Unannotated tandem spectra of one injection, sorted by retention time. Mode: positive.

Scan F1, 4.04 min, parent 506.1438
strong (>30%): 107.0486 150.0908
medium (5-30%): 119.0486 121.0666 134.0586 148.0731 151.0401 176.0697 273.0768 301.0703 312.1208 328.1158 356.1069
weak (<5%): 300.1223

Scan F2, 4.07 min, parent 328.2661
strong (>30%): 75.0251
medium (5-30%): 117.0723 286.2195
weak (<5%): 57.0697 136.0733 186.1430

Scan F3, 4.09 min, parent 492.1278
strong (>30%): 136.0750 342.0944 492.1293
medium (5-30%): 162.0539 329.0632 343.0803 368.0763
weak (<5%): 107.0480 121.0258 329.2634 331.0788 446.1200 474.1110 484.1373

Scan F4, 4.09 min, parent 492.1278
strong (>30%): 136.0751
medium (5-30%): 162.0542 301.0698 329.0663 342.0948 343.0782 431.1096
weak (<5%): 91.0531 107.0491 119.0481 144.0459 218.0806 313.0717 368.0737

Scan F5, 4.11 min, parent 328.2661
strong (>30%): 75.0251 117.0731 286.2189 328.2659
medium (5-30%): 228.0496
weak (<5%): 243.0412 287.1430

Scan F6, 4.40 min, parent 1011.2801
strong (>30%): 150.0911 356.1121 506.1439
medium (5-30%): 107.0485 232.0968 400.0990 431.1105 488.1358
weak (<5%): 234.1112 329.0661 432.1418 462.1559 507.1445

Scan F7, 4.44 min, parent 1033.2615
strong (>30%): 528.1259 1033.2615
weak (<5%): 527.3277 529.1307

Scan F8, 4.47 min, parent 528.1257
strong (>30%): 150.0907
medium (5-30%): 60.0537 97.0822 109.0663 135.0652 164.0023 177.0570 207.0262 256.0836 318.0716 322.0349 351.0352 360.2381 472.1360

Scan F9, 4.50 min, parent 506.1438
strong (>30%): 107.0481 150.0910
medium (5-30%): 121.0641 128.0700 135.0666 148.0766 179.0354 232.0978 269.0814 272.1298 285.0742 301.0663 328.1172
weak (<5%): 255.0675

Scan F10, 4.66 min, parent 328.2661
strong (>30%): 117.0731 328.2665
medium (5-30%): 75.0253 286.2181

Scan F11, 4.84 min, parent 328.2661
strong (>30%): 75.0260 117.0717 286.2183 328.2648
weak (<5%): 69.0680 245.8946 301.0403

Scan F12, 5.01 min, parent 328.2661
strong (>30%): 75.0253 117.0732 328.2663
medium (5-30%): 286.2187
weak (<5%): 311.1873

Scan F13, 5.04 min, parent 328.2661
strong (>30%): 117.0728 328.2660
medium (5-30%): 75.0256 286.2185

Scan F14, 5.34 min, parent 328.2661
strong (>30%): 75.0253 117.0721 286.2174 328.2661
medium (5-30%): 150.0599
weak (<5%): 145.1681 159.1174 173.1331 214.9174 257.1914 301.0710

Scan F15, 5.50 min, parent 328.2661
strong (>30%): 75.0250 117.0723 328.2657
medium (5-30%): 286.2199
weak (<5%): 131.0863 203.1407 250.9986 296.1340

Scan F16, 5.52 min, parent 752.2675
strong (>30%): 752.2668
medium (5-30%): 121.0647 234.1118 289.0679 354.1699 359.0766 399.1038 473.1609 501.1548 519.1613 734.2624
weak (<5%): 392.1739 464.2062 477.1639

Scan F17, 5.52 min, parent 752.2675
strong (>30%): 234.1113 243.0990 289.0720 359.0728 381.0968 501.1549 519.1611 752.2714
medium (5-30%): 207.0263 216.1013 460.1485 473.1528 483.1474 734.2490

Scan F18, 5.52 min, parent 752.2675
strong (>30%): 234.1112 313.0688
medium (5-30%): 159.0823 183.0816 197.0936 207.0296 225.0932 235.1141 237.1289 243.0628 289.0689 355.1530 360.0876 429.1623

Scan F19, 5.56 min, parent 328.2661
strong (>30%): 75.0251 117.0726 286.2188 328.2661
weak (<5%): 74.0968 118.0709 310.1272

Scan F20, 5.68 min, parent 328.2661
strong (>30%): 75.0254 117.0723 286.2198 328.2657
medium (5-30%): 311.1812

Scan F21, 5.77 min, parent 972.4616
strong (>30%): 478.2229
medium (5-30%): 234.1120 245.1164 460.2106
weak (<5%): 159.1166 199.1121 227.1063 479.2266

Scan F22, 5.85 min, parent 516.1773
strong (>30%): 256.0949 516.1843
medium (5-30%): 239.0757 251.2015 272.0593 272.0945 310.1090 472.1808 472.2164 498.1973
weak (<5%): 432.1786

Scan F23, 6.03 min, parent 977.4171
strong (>30%): 500.2028 977.4174
medium (5-30%): 501.2082

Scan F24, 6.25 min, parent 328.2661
strong (>30%): 75.0251 117.0732 286.2164 328.2652
medium (5-30%): 311.1267

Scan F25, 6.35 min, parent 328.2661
strong (>30%): 98.9839 117.0726 174.9921 176.9889
medium (5-30%): 75.0255 175.9963 251.0000 252.9968 286.2184 328.2658
weak (<5%): 252.0019

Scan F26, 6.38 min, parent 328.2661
strong (>30%): 98.9843 174.9918
medium (5-30%): 117.0726 176.9888 251.0008 252.0029 252.9971 328.2663
weak (<5%): 75.0252 175.9955 286.2188

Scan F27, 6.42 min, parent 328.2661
strong (>30%): 98.9844 174.9915
medium (5-30%): 75.0257 117.0732 175.9956 176.9889 250.9991 252.0039 252.9973 286.2183 328.2657

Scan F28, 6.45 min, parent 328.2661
strong (>30%): 98.9841 174.9922 176.9890
medium (5-30%): 75.0256 117.0719 175.9962 250.9998 252.9965 286.2189 328.2663
weak (<5%): 57.0686 252.0029

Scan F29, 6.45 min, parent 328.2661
strong (>30%): 98.9841
medium (5-30%): 75.0254 80.9734

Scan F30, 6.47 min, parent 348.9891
strong (>30%): 43.0537 77.0207 98.9839 122.0049 176.9879 230.2134 272.9806 348.9861
medium (5-30%): 139.0174 229.1501

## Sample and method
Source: Penicillium atrosanguineum
Instrument: 6545 Q-TOF LC/MS
Preparation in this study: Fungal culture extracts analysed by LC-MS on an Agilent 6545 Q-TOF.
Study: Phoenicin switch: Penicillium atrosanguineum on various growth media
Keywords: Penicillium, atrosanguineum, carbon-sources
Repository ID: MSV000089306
